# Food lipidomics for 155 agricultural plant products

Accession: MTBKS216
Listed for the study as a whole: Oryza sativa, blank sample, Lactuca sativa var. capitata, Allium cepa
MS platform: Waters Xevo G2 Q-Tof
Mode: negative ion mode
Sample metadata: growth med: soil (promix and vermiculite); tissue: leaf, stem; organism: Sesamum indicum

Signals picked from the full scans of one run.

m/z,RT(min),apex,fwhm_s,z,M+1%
1020.533,4.75,2.1e2,6,-,-
180.836,4.76,6.1e2,5,-,-
840.563,4.76,3.5e2,9,-,-
817.556,4.76,2.7e2,8,-,-
753.537,4.76,2.6e2,7,-,-
123.058,4.76,2.6e2,9,-,-
839.578,4.77,3.9e2,10,-,-
1045.558,4.77,1.7e2,4,-,-
960.695,4.77,1.4e2,8,-,-
817.573,4.78,2.2e2,8,-,-
902.657,4.80,6.0e2,6,-,-
888.636,4.80,5.2e2,5,-,-
913.608,4.80,4.3e2,7,1,75
993.524,4.80,2.8e2,8,-,-
996.490,4.80,2.7e2,7,-,-
875.669,4.80,1.9e2,6,-,-
144.882,4.83,6.6e2,8,-,-
898.661,4.83,6.0e2,8,-,-
1557.162,4.86,4.2e2,7,1,85
801.558,4.86,3.2e2,9,-,-
807.598,4.86,1.7e2,9,-,-
883.603,4.88,1.4e2,4,-,-
797.609,4.88,4.5e2,5,-,-
1009.637,4.88,1.4e2,3,-,-
142.882,4.88,3.3e2,2,-,-
101.930,4.88,1.7e2,2,-,-
887.654,4.88,1.6e2,4,-,-
699.483,4.88,1.4e2,4,-,-
875.590,4.88,1.4e2,2,-,-
756.543,4.89,4.7e2,3,-,-
912.607,4.89,4.7e2,2,-,-
997.509,4.89,4.4e2,11,-,-
822.553,4.89,3.2e2,4,-,-
899.536,4.89,2.4e2,4,-,-
825.539,4.89,2.2e2,8,-,-
665.551,4.89,1.7e2,1,-,-
746.580,4.89,1.4e2,9,-,-
669.457,4.89,6.6e2,3,-,-
777.626,4.89,1.8e2,5,-,-
884.576,4.89,1.6e2,2,-,-
871.618,4.90,3.7e2,5,-,-
711.593,4.90,6.6e2,2,-,-
974.706,4.90,2.5e2,5,-,-
102.933,4.90,1.5e2,2,-,-
698.483,4.90,1.4e2,3,-,-
848.577,4.91,4.5e2,2,-,-
818.584,4.91,3.4e2,2,-,-
849.595,4.91,5.1e2,5,-,-
877.622,4.91,4.4e2,2,-,-
801.546,4.91,2.9e2,5,-,-
969.519,4.91,2.2e2,5,-,-
915.550,4.91,4.8e2,2,-,-
191.020,4.92,6.1e2,10,-,-
822.577,4.92,4.1e2,5,1,39
970.524,4.92,3.0e2,2,-,-
807.594,4.92,2.9e2,4,-,-
136.053,4.92,2.4e2,2,-,-
978.536,4.92,1.8e2,6,-,-
107.025,4.92,1.3e2,4,-,-
699.502,4.92,1.2e2,1,-,-
953.514,4.92,3.9e2,3,-,-
846.640,4.92,2.9e2,6,-,-
819.550,4.92,2.2e2,2,-,-
968.513,4.92,2.2e2,4,-,-
106.040,4.92,1.8e2,5,-,-
691.424,4.92,1.5e2,7,-,-
803.552,4.93,5.2e2,4,-,-
913.655,4.93,4.5e2,2,-,-
697.471,4.93,3.9e2,7,-,-
896.581,4.93,2.7e2,5,-,-
761.632,4.93,2.7e2,2,-,-
142.885,4.93,2.3e2,2,-,-
886.654,4.94,4.5e2,5,-,-
451.363,4.94,4.3e2,4,-,-
675.554,4.94,2.4e2,4,-,-
999.545,4.94,2.6e2,6,-,-
947.591,4.94,2.6e2,4,-,-
951.519,4.95,4.8e2,6,-,-
882.642,4.95,4.6e2,4,-,-
997.547,4.95,3.4e2,5,-,-
676.553,4.95,3.4e2,5,-,-
654.562,4.95,2.5e2,4,-,-
670.457,4.95,2.2e2,6,-,-
778.561,4.95,1.3e2,4,-,-
998.516,4.97,4.3e2,10,-,-
981.543,4.97,3.9e2,4,-,-
1595.237,4.97,2.2e2,4,-,-
983.573,4.97,1.8e2,4,-,-
910.633,4.99,7.0e2,5,-,-
885.637,4.99,3.0e2,6,-,-
685.485,4.99,2.6e2,4,-,-
879.651,4.99,2.1e2,4,-,-
322.717,5.00,3.8e2,5,-,-
852.629,5.00,2.9e2,6,-,-
767.544,5.00,2.7e2,6,-,-
992.551,5.01,2.5e2,4,-,-
756.575,5.01,2.2e2,5,-,-
683.477,5.01,1.8e2,4,-,-
996.697,5.01,6.1e2,4,-,-
871.614,5.01,4.1e2,2,-,-
912.673,5.01,4.1e2,11,-,-
943.682,5.01,1.5e2,5,-,-
973.528,5.02,3.5e2,7,-,-
1009.530,5.02,1.6e2,4,-,-
121.041,5.03,3.7e2,2,-,-
784.577,5.03,3.3e2,7,-,-
845.577,5.03,3.0e2,5,-,-
1008.512,5.04,4.0e2,2,-,-
946.584,5.04,3.3e2,7,-,-
1068.509,5.04,1.4e2,5,-,-
796.596,5.05,5.2e2,4,-,-
134.895,5.05,2.5e2,2,-,-
867.636,5.06,7.1e2,5,-,-
990.642,5.06,4.7e2,5,-,-
318.722,5.06,3.4e2,4,-,-
943.656,5.06,2.2e2,4,-,-
824.541,5.06,2.0e2,4,-,-
923.509,5.06,1.8e2,8,-,-
926.653,5.07,2.4e2,4,-,-
999.519,5.07,2.1e2,8,-,-
320.718,5.07,2.0e2,4,-,-
158.978,5.08,5.2e2,5,-,-
871.625,5.08,5.1e2,2,-,-
1067.515,5.08,2.9e2,2,-,-
898.670,5.08,1.9e2,5,-,-
1021.510,5.08,1.9e2,2,-,-
1543.153,5.08,1.7e2,3,-,-
901.558,5.09,3.2e2,3,-,-
868.615,5.09,3.0e2,5,-,-
838.563,5.09,2.1e2,6,-,-
1006.540,5.09,1.6e2,3,-,-
873.636,5.10,4.6e2,5,-,-
870.501,5.10,3.3e2,4,1,84
144.882,5.10,3.2e2,4,-,-
998.530,5.10,2.9e2,5,-,-
773.588,5.10,2.8e2,5,-,-
801.580,5.10,2.4e2,2,-,-
111.012,5.10,2.0e2,4,-,-
673.484,5.10,1.8e2,3,-,-
485.270,5.10,1.3e2,6,-,-
876.636,5.11,4.4e2,2,-,-
862.625,5.11,3.0e2,1,-,-
134.036,5.11,2.5e2,3,-,-
652.582,5.11,3.1e2,3,-,-
851.588,5.11,1.8e2,6,-,-
898.648,5.12,4.2e2,2,-,-
886.641,5.12,4.1e2,1,-,-
111.008,5.12,3.8e2,6,-,-
997.494,5.12,3.4e2,2,-,-
992.507,5.12,1.7e2,4,-,-
804.567,5.12,7.1e2,3,-,-
673.575,5.12,5.7e2,3,-,-
695.469,5.12,5.1e2,3,-,-
869.664,5.12,3.8e2,3,-,-
826.647,5.12,1.9e2,3,-,-
845.645,5.12,1.7e2,2,-,-
839.553,5.12,1.6e2,6,-,-
877.634,5.12,1.6e2,2,-,-
704.584,5.13,6.8e2,5,-,-
671.465,5.13,6.6e2,8,-,-
107.024,5.13,2.2e2,14,-,-
691.435,5.13,2.0e2,3,-,-
182.836,5.13,1.6e2,2,-,-
850.600,5.13,6.5e2,3,-,-
656.584,5.13,5.8e2,5,-,-
804.579,5.13,5.8e2,4,-,-
869.626,5.13,2.8e2,3,-,-
822.586,5.13,2.6e2,4,-,-
826.572,5.13,2.3e2,3,-,-
1584.193,5.13,1.9e2,3,-,-
986.525,5.13,1.8e2,4,-,-
983.628,5.13,1.4e2,3,-,-
868.652,5.14,4.0e2,2,-,-
834.612,5.14,3.9e2,5,-,-
873.646,5.14,4.3e2,4,-,-
669.446,5.14,4.0e2,5,-,-
831.596,5.14,3.5e2,3,-,-
696.474,5.14,3.4e2,2,-,-
983.561,5.14,3.2e2,2,-,-
897.639,5.14,2.8e2,3,-,-
642.604,5.14,2.5e2,3,-,-
875.612,5.15,6.8e2,3,-,-
687.597,5.15,6.4e2,2,-,-
828.568,5.15,5.9e2,2,-,-
801.559,5.15,3.8e2,2,-,-
758.560,5.15,2.0e2,2,-,-
1019.541,5.15,1.4e2,2,-,-
942.670,5.15,1.3e2,3,-,-
849.602,5.15,4.1e2,5,-,-
197.805,5.15,2.0e2,3,-,-
846.612,5.16,6.2e2,3,-,-
843.595,5.16,3.2e2,1,-,-
670.451,5.16,2.3e2,1,-,-
997.528,5.16,2.2e2,2,-,-
846.629,5.16,6.0e2,7,-,-
910.584,5.16,3.6e2,2,-,-
693.445,5.17,6.2e2,4,-,-
1076.728,5.18,5.1e2,4,-,-
738.607,5.18,4.8e2,2,-,-
972.701,5.18,2.6e2,6,-,-
199.804,5.22,5.4e2,5,-,-
998.720,5.22,2.2e2,17,-,-
930.504,5.24,4.8e2,7,-,-
142.885,5.24,2.5e2,11,-,-
1035.548,5.24,1.9e2,9,-,-
1024.518,5.27,5.9e2,7,-,-
1023.558,5.27,4.2e2,10,-,-
996.546,5.27,2.2e2,9,-,-
1020.537,5.30,6.9e2,10,-,-
796.580,5.30,6.1e2,12,1,54
144.883,5.30,4.1e2,11,-,-
1031.547,5.30,3.6e2,6,-,-
993.540,5.30,3.5e2,9,-,-
1050.505,5.30,2.6e2,7,-,-
1061.569,5.30,2.5e2,7,-,-
1060.581,5.30,2.4e2,10,-,-
908.677,5.30,2.2e2,9,-,-
941.677,5.32,3.1e2,12,-,-
1009.548,5.32,2.7e2,11,-,-
883.527,5.34,3.9e2,6,-,-
1041.542,5.34,1.8e2,11,-,-
739.627,5.36,6.0e2,5,-,-
1036.573,5.36,5.8e2,6,-,-
913.693,5.36,3.8e2,11,-,-
191.023,5.36,3.5e2,14,-,-
197.810,5.36,2.2e2,12,-,-
1111.532,5.39,6.8e2,5,-,-
1011.567,5.39,6.3e2,14,-,-
1047.570,5.39,4.0e2,12,-,-
1063.582,5.39,3.0e2,15,-,-
1038.574,5.39,2.4e2,15,-,-
830.594,5.39,1.9e2,15,-,-
987.524,5.41,4.8e2,8,-,-
884.614,5.41,4.6e2,7,-,-
1035.570,5.41,2.5e2,14,-,-
781.620,5.41,2.3e2,6,-,-
672.459,5.41,2.0e2,10,-,-
148.054,5.41,1.6e2,14,-,-
322.712,5.41,1.2e2,8,-,-
802.556,5.43,5.7e2,9,-,-
750.625,5.43,4.7e2,5,-,-
523.470,5.43,4.3e2,6,-,-
922.638,5.44,6.5e2,5,-,-
796.570,5.44,5.5e2,9,-,-
986.674,5.44,3.8e2,9,-,-
911.673,5.44,2.5e2,5,-,-
800.548,5.44,2.3e2,10,-,-
133.015,5.44,1.4e2,11,-,-
767.616,5.47,3.8e2,6,-,-
1077.718,5.47,2.6e2,4,-,-
1078.715,5.48,3.5e2,4,-,-
743.611,5.48,3.1e2,9,-,-
121.042,5.48,1.8e2,6,-,-
137.036,5.48,1.6e2,8,-,-
1018.668,5.49,4.4e2,5,-,-
322.715,5.49,2.3e2,8,-,-
859.604,5.49,3.8e2,6,-,-
159.978,5.49,2.5e2,7,-,-
795.601,5.49,2.4e2,9,-,-
1034.552,5.50,4.3e2,3,-,-
941.700,5.50,3.9e2,3,-,-
134.035,5.50,2.1e2,5,-,-
954.645,5.51,5.1e2,2,-,-
935.512,5.51,4.0e2,4,-,-
1016.545,5.51,3.9e2,3,-,-
955.664,5.51,3.4e2,3,-,-
926.689,5.51,2.2e2,6,-,-
995.566,5.52,6.5e2,7,-,-
970.684,5.52,4.1e2,5,-,-
144.883,5.52,3.4e2,12,-,-
981.566,5.52,1.9e2,7,-,-
489.425,5.53,4.1e2,5,-,-
219.848,5.53,2.6e2,7,-,-
879.634,5.54,6.8e2,5,1,82
936.527,5.54,4.5e2,5,-,-
1010.591,5.54,2.8e2,4,-,-
1112.541,5.54,2.3e2,4,-,-
1012.561,5.55,5.8e2,2,1,83
142.882,5.55,4.0e2,9,-,-
1031.560,5.55,1.7e2,7,-,-
987.547,5.55,6.9e2,7,-,-
1001.566,5.55,4.9e2,3,-,-
981.545,5.55,4.3e2,4,-,-
804.574,5.55,2.7e2,6,-,-
1003.592,5.55,2.3e2,5,-,-
197.806,5.56,6.9e2,2,-,-
1015.549,5.56,6.2e2,5,-,-
989.559,5.56,5.3e2,5,-,-
930.531,5.56,4.2e2,4,-,-
931.502,5.56,2.7e2,3,-,-
860.628,5.58,5.8e2,5,-,-
1003.544,5.58,5.0e2,4,1,64
985.541,5.58,2.6e2,6,-,-
854.665,5.58,2.5e2,5,-,-
980.532,5.58,2.2e2,4,-,-
1050.533,5.58,2.1e2,5,-,-
996.599,5.58,1.8e2,4,-,-
1038.449,5.58,1.4e2,4,-,-
952.543,5.59,7.1e2,3,1,72
1083.552,5.59,3.8e2,7,-,-
195.809,5.59,3.7e2,5,-,-
942.534,5.59,3.1e2,7,-,-
1021.565,5.59,2.6e2,7,-,-
861.643,5.60,3.7e2,3,-,-
1561.140,5.60,3.6e2,2,-,-
1000.719,5.60,4.3e2,3,-,-
682.607,5.60,4.3e2,2,-,-
826.607,5.60,4.1e2,6,-,-
320.714,5.60,3.3e2,6,-,-
874.700,5.60,2.8e2,4,-,-
142.886,5.60,1.7e2,10,-,-
638.608,5.61,6.0e2,6,-,-
886.653,5.61,5.8e2,13,-,-
952.525,5.61,5.2e2,2,-,-
159.977,5.62,4.4e2,4,-,-
695.463,5.62,4.1e2,19,-,-
299.201,5.62,3.3e2,15,-,-
755.636,5.62,2.4e2,4,-,-
134.893,5.62,2.2e2,16,-,-
1575.124,5.62,1.4e2,4,-,-
299.206,5.63,4.4e2,8,-,-
786.605,5.63,3.3e2,4,-,-
675.598,5.63,2.5e2,2,-,-
871.625,5.64,6.7e2,4,-,-
1056.727,5.64,4.0e2,3,-,-
673.477,5.64,3.1e2,8,-,-
707.599,5.64,5.5e2,4,-,-
844.633,5.64,3.8e2,6,-,-
876.665,5.64,2.6e2,7,-,-
902.668,5.64,2.1e2,8,-,-
838.624,5.66,6.0e2,8,-,-
898.646,5.66,5.3e2,9,-,-
901.687,5.66,3.4e2,8,-,-
764.661,5.66,3.3e2,11,-,-
119.023,5.66,1.9e2,8,-,-
872.621,5.68,6.1e2,9,-,-
795.614,5.68,5.2e2,8,-,-
754.624,5.68,3.2e2,6,-,-
720.588,5.68,2.5e2,9,-,-
771.649,5.68,2.0e2,9,-,-
672.466,5.68,1.9e2,13,-,-
778.594,5.72,7.0e2,7,-,-
768.644,5.72,5.4e2,10,-,-
855.636,5.72,2.0e2,8,-,-
1079.733,5.75,4.2e2,6,-,-
951.514,5.75,3.8e2,8,-,-
1050.562,5.75,2.8e2,8,-,-
136.048,5.75,1.3e2,8,-,-
937.546,5.77,5.5e2,4,-,-
930.719,5.77,3.7e2,5,1,45
858.628,5.77,3.2e2,6,-,-
101.936,5.77,2.7e2,10,-,-
1012.596,5.77,1.7e2,6,-,-
1002.752,5.78,4.9e2,7,-,-
988.653,5.78,4.3e2,6,-,-
219.845,5.78,1.6e2,11,-,-
671.469,5.79,6.2e2,4,-,-
860.644,5.79,5.3e2,5,-,-
142.878,5.79,2.3e2,8,-,-
320.718,5.79,2.2e2,8,-,-
954.735,5.80,5.2e2,8,-,-
981.723,5.80,3.1e2,7,-,-
859.625,5.81,5.9e2,2,-,-
861.630,5.81,4.6e2,4,-,-
695.473,5.81,3.1e2,8,-,-
672.451,5.81,1.7e2,3,-,-
697.489,5.82,2.4e2,11,-,-
134.032,5.82,1.6e2,5,-,-
693.449,5.82,5.4e2,1,-,-
669.449,5.82,3.2e2,11,-,-
941.696,5.82,2.3e2,3,-,-
982.716,5.82,1.8e2,2,-,-
860.624,5.82,6.1e2,4,-,-
665.560,5.82,5.7e2,2,-,-
898.648,5.82,4.1e2,3,-,-
1073.721,5.82,1.3e2,2,-,-
666.556,5.83,4.8e2,2,-,-
722.621,5.83,3.0e2,6,-,-
111.007,5.83,2.8e2,7,-,-
219.850,5.83,2.6e2,3,-,-
828.589,5.83,2.3e2,3,-,-
940.716,5.83,4.1e2,3,-,-
757.622,5.83,3.2e2,3,-,-
802.562,5.83,2.8e2,19,-,-
1096.744,5.83,2.4e2,3,-,-
124.049,5.85,1.6e2,7,-,-
818.540,5.85,1.2e2,4,-,-
191.019,5.86,4.7e2,8,-,-
771.655,5.86,4.6e2,7,-,-
109.041,5.86,4.3e2,9,-,-
320.710,5.86,3.8e2,7,-,-
769.640,5.86,3.5e2,7,-,-
772.637,5.86,3.5e2,6,-,-
106.039,5.86,2.2e2,8,-,-
754.662,5.86,2.1e2,6,-,-
801.606,5.89,4.1e2,7,-,-
1403.234,5.89,2.0e2,6,-,-
779.656,5.92,6.1e2,9,-,-
840.627,5.92,5.5e2,8,-,-
1029.747,5.92,1.9e2,7,-,-
